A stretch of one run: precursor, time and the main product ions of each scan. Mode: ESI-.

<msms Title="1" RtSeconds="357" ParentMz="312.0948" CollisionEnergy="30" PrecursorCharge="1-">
<mass_to_charge>266.090 174.956 146.961 135.052 134.047 110.970 88.988</mass_to_charge>
<relInt>5 12 3 3 100 14 5</relInt>
</msms>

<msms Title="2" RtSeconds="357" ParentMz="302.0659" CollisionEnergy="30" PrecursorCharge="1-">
<mass_to_charge>248.925 242.860 186.939 172.937 166.924 164.927 149.963 144.943 126.113 67.945</mass_to_charge>
<relInt>27 15 28 100 38 38 19 70 17 16</relInt>
</msms>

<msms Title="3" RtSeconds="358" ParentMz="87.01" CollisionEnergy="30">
<mass_to_charge>87.008 74.558 68.101 64.937 63.197</mass_to_charge>
<relInt>100 3 3 3 3</relInt>
</msms>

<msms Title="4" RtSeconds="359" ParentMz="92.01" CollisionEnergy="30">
<mass_to_charge>85.805 80.709 72.398 65.014 62.997</mass_to_charge>
<relInt>13 13 12 100 14</relInt>
</msms>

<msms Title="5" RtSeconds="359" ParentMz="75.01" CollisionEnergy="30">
<mass_to_charge>75.008 72.992 66.836 52.060</mass_to_charge>
<relInt>100 3 1 1</relInt>
</msms>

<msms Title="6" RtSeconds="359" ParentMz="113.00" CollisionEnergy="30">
<mass_to_charge>112.999 84.990 68.995</mass_to_charge>
<relInt>4 5 100</relInt>
</msms>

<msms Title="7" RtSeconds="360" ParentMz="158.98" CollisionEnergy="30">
<mass_to_charge>131.985 130.984 112.986 102.989 95.065 89.991 88.988</mass_to_charge>
<relInt>12 100 3 28 2 2 4</relInt>
</msms>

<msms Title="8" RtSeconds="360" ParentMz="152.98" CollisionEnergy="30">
<mass_to_charge>152.978 108.989 108.968 98.984 64.998</mass_to_charge>
<relInt>22 100 5 3 19</relInt>
</msms>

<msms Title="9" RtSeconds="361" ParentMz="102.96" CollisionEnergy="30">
<mass_to_charge>75.008 74.961 67.078 59.013 57.034</mass_to_charge>
<relInt>46 100 22 56 20</relInt>
</msms>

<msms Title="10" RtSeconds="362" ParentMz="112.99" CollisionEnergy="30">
<mass_to_charge>84.990 68.995</mass_to_charge>
<relInt>7 100</relInt>
</msms>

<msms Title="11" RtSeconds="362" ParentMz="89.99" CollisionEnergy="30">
<mass_to_charge>89.991 61.996 60.992</mass_to_charge>
<relInt>4 4 100</relInt>
</msms>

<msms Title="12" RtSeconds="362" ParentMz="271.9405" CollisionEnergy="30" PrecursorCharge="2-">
<mass_to_charge>508.151 414.849 352.893 342.833 300.819 256.874 248.667 204.903 111.020 78.959</mass_to_charge>
<relInt>5 7 23 5 10 10 5 21 91 100</relInt>
</msms>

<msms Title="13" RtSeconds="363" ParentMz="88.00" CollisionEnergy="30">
<mass_to_charge>60.992</mass_to_charge>
<relInt>100</relInt>
</msms>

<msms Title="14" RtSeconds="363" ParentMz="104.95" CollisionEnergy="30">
<mass_to_charge>97.534 63.251 62.615 52.127</mass_to_charge>
<relInt>100 81 95 84</relInt>
</msms>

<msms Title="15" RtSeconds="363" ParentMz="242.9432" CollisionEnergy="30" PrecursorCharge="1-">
<mass_to_charge>174.956 170.922 146.961</mass_to_charge>
<relInt>100 2 72</relInt>
</msms>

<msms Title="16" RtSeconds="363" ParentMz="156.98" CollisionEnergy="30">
<mass_to_charge>96.969 89.991 89.024 88.988 84.990 60.992</mass_to_charge>
<relInt>2 2 11 100 37 11</relInt>
</msms>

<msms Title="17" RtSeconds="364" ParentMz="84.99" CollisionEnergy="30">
<mass_to_charge>66.810 52.040 50.758</mass_to_charge>
<relInt>98 93 100</relInt>
</msms>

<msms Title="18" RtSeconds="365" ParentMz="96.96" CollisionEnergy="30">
<mass_to_charge>96.960 78.958</mass_to_charge>
<relInt>32 100</relInt>
</msms>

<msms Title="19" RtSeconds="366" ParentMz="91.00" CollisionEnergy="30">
<mass_to_charge>89.080 79.849 73.466 72.399 65.939</mass_to_charge>
<relInt>100 93 88 97 84</relInt>
</msms>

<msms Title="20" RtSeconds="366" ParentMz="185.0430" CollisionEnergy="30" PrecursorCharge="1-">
<mass_to_charge>126.979 118.015 117.056 117.020 116.983 116.929 88.934 85.065 71.049</mass_to_charge>
<relInt>3 3 100 4 4 7 4 3 6</relInt>
</msms>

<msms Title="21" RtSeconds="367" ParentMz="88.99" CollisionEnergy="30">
<mass_to_charge>88.988 60.992</mass_to_charge>
<relInt>58 100</relInt>
</msms>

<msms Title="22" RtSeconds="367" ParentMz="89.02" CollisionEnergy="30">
<mass_to_charge>60.992</mass_to_charge>
<relInt>100</relInt>
</msms>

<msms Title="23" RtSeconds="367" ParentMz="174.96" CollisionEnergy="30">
<mass_to_charge>174.956 147.965 146.961 118.966</mass_to_charge>
<relInt>9 2 100 11</relInt>
</msms>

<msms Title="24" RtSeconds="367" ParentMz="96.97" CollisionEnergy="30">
<mass_to_charge>96.969 78.958</mass_to_charge>
<relInt>19 100</relInt>
</msms>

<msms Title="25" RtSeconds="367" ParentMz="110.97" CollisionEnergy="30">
<mass_to_charge>100.059 84.009 83.014 68.013 67.018 66.994</mass_to_charge>
<relInt>63 71 67 100 72 96</relInt>
</msms>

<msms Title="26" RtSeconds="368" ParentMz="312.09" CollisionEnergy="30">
<mass_to_charge>266.090 175.959 174.956 146.961 134.047 110.970 88.988</mass_to_charge>
<relInt>5 8 44 12 100 45 19</relInt>
</msms>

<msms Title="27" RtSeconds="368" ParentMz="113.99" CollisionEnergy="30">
<mass_to_charge>84.990 69.998 68.995</mass_to_charge>
<relInt>6 3 100</relInt>
</msms>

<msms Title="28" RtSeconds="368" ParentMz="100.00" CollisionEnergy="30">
<mass_to_charge>100.004 80.963 78.958 73.996 72.992 71.013</mass_to_charge>
<relInt>59 3 5 2 100 4</relInt>
</msms>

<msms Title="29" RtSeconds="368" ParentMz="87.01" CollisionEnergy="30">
<mass_to_charge>87.008 64.167 59.013</mass_to_charge>
<relInt>100 3 5</relInt>
</msms>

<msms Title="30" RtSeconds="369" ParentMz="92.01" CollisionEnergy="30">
<mass_to_charge>65.014 53.669 50.628</mass_to_charge>
<relInt>100 9 9</relInt>
</msms>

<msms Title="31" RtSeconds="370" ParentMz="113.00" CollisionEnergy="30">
<mass_to_charge>112.999 84.990 68.995</mass_to_charge>
<relInt>3 4 100</relInt>
</msms>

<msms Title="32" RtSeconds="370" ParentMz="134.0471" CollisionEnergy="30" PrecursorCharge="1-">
<mass_to_charge>134.047 116.983 115.004 107.036 96.969 89.024 87.008 83.093 74.008 71.013</mass_to_charge>
<relInt>100 4 5 5 4 3 4 3 3 5</relInt>
</msms>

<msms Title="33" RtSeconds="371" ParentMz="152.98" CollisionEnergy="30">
<mass_to_charge>152.978 112.985 108.989 64.998</mass_to_charge>
<relInt>26 2 100 17</relInt>
</msms>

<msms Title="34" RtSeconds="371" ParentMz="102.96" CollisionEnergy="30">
<mass_to_charge>87.925 75.008 74.961 59.013</mass_to_charge>
<relInt>22 24 70 100</relInt>
</msms>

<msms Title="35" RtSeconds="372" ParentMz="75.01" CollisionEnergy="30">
<mass_to_charge>75.008 72.993</mass_to_charge>
<relInt>100 5</relInt>
</msms>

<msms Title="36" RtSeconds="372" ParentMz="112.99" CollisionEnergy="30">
<mass_to_charge>84.990 68.995</mass_to_charge>
<relInt>6 100</relInt>
</msms>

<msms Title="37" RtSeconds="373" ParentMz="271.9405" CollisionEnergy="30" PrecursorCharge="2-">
<mass_to_charge>414.852 352.894 342.830 318.827 300.819 256.873 204.903 158.951 111.020 78.959</mass_to_charge>
<relInt>7 16 6 8 5 9 16 7 70 100</relInt>
</msms>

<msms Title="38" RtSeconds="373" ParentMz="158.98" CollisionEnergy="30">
<mass_to_charge>131.984 130.984 124.061 103.989 102.989 99.008 97.029 91.009</mass_to_charge>
<relInt>15 100 2 3 33 2 2 2</relInt>
</msms>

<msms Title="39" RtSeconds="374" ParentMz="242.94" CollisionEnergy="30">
<mass_to_charge>174.956 146.961 118.966</mass_to_charge>
<relInt>100 78 2</relInt>
</msms>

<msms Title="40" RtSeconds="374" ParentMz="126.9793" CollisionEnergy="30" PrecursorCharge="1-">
<mass_to_charge>126.979 114.952 98.984 82.989 61.929</mass_to_charge>
<relInt>11 4 4 100 2</relInt>
</msms>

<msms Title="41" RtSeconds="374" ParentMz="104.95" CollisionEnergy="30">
<mass_to_charge>96.168</mass_to_charge>
<relInt>100</relInt>
</msms>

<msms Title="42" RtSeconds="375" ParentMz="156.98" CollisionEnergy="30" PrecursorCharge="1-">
<mass_to_charge>96.969 89.024 88.988 84.990 60.992</mass_to_charge>
<relInt>3 17 100 38 10</relInt>
</msms>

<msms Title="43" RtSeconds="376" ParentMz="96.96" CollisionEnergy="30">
<mass_to_charge>96.960 78.958</mass_to_charge>
<relInt>30 100</relInt>
</msms>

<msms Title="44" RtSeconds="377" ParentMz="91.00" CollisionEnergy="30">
<mass_to_charge>82.302 78.801 60.993</mass_to_charge>
<relInt>81 85 100</relInt>
</msms>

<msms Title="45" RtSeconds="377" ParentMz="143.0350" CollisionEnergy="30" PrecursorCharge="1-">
<mass_to_charge>114.952 113.024 98.957 96.969 85.029 78.958 76.902 75.008 71.013 53.956</mass_to_charge>
<relInt>20 5 4 100 7 22 4 36 16 4</relInt>
</msms>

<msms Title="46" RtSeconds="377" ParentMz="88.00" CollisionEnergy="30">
<mass_to_charge>88.004 60.992</mass_to_charge>
<relInt>4 100</relInt>
</msms>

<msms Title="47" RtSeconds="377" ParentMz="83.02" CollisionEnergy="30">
<mass_to_charge>63.336 63.053 61.448</mass_to_charge>
<relInt>83 100 83</relInt>
</msms>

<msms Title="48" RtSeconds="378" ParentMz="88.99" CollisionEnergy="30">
<mass_to_charge>88.988 60.992</mass_to_charge>
<relInt>61 100</relInt>
</msms>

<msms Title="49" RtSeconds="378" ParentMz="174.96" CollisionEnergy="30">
<mass_to_charge>174.956 147.965 146.961 118.966</mass_to_charge>
<relInt>9 2 100 11</relInt>
</msms>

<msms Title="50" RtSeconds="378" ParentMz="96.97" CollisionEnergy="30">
<mass_to_charge>96.969 78.958</mass_to_charge>
<relInt>19 100</relInt>
</msms>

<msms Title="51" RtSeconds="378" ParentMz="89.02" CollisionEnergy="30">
<mass_to_charge>89.024 60.992</mass_to_charge>
<relInt>14 100</relInt>
</msms>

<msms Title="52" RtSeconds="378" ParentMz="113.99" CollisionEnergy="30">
<mass_to_charge>84.990 69.998 68.995</mass_to_charge>
<relInt>5 3 100</relInt>
</msms>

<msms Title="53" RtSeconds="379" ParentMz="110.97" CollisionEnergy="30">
<mass_to_charge>68.013 66.994 61.897</mass_to_charge>
<relInt>100 100 86</relInt>
</msms>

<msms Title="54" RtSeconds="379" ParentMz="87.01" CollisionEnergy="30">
<mass_to_charge>87.008 62.908 61.602 59.013</mass_to_charge>
<relInt>100 2 2 4</relInt>
</msms>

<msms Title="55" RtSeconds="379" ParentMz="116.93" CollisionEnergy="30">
<mass_to_charge>116.929 99.925 98.025 75.008 74.024 73.029 72.008 71.050 59.013 55.893</mass_to_charge>
<relInt>100 12 3 5 4 46 3 17 6 2</relInt>
</msms>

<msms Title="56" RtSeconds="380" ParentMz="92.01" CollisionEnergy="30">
<mass_to_charge>72.969 69.972 65.014</mass_to_charge>
<relInt>10 11 100</relInt>
</msms>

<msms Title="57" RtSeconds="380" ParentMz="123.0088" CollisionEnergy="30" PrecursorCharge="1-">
<mass_to_charge>123.009 95.013 94.980 94.029 74.965</mass_to_charge>
<relInt>100 60 18 13 10</relInt>
</msms>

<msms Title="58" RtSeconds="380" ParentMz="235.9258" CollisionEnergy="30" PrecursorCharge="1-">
<mass_to_charge>131.354 129.733 102.957 66.659 57.997 54.695 53.078</mass_to_charge>
<relInt>54 60 100 55 55 60 59</relInt>
</msms>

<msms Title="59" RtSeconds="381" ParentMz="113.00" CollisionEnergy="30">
<mass_to_charge>113.000 84.990 68.995</mass_to_charge>
<relInt>2 4 100</relInt>
</msms>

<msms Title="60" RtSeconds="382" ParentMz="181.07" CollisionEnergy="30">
<mass_to_charge>181.072 136.984 136.910 124.041 112.986 101.024 92.993 92.919 86.986 68.995</mass_to_charge>
<relInt>7 57 4 6 100 3 10 6 15 10</relInt>
</msms>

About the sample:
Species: Zea mays
Acquired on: Thermo Q Exactive Orbitrap
Preparation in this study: Reversed phase LC on ACE Excel 2 C18-PFP column (100 x 2.1 mm, 2 um), Thermo Q Exactive Orbitrap, positive and negative mode.
This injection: treatment: control temperature (normal day / normal night); method: negative mode; time: 16 days after pollination; material: Maize kernel; chromatography: Reversed phase; ACE Excel 2 C18-PFP (100 x 2.1mm, 2um)
Project: 2014 Biotron Experiment Metabolites
